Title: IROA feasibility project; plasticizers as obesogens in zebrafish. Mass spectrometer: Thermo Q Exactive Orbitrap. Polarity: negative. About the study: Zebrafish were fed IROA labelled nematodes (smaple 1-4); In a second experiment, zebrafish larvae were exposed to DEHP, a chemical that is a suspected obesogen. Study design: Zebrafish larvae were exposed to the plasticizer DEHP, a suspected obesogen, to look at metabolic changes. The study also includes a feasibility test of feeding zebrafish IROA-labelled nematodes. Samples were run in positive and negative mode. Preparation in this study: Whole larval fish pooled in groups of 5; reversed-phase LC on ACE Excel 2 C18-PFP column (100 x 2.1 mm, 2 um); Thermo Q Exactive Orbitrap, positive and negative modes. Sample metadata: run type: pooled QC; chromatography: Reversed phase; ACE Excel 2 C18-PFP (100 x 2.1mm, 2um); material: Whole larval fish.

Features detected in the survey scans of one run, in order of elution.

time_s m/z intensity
510 742.227 1.3e5
510 92.007 9.3e4
510 503.122 7.2e4
510 159.006 7.0e4
510 73.065 3.9e4
510 116.010 1.7e4
510 758.187 5.7e4
510 352.040 4.4e4
510 70.029 1.5e4
511 344.058 1.4e5
511 736.211 1.2e5
511 549.126 7.3e4
511 141.030 6.5e4
511 132.030 5.0e4
511 758.197 6.1e4
511 525.101 5.8e4
511 257.934 5.5e4
511 330.059 4.7e4
511 531.115 4.5e4
511 384.022 1.1e5
511 231.720 9.0e4
511 241.961 8.5e4
511 72.008 1.5e4
511 362.040 6.7e4
511 134.036 4.0e4
511 158.216 3.1e4
511 510.139 2.9e4
511 168.989 2.5e4
511 231.708 9.4e4
511 306.007 2.4e4
511 164.047 2.2e4
512 312.023 3.0e4
512 164.836 5.5e4
512 390.039 4.6e4
512 170.871 3.8e4
512 172.868 3.2e4
512 452.009 2.9e4
512 170.834 2.6e4
512 126.881 2.5e4
512 172.831 2.1e4
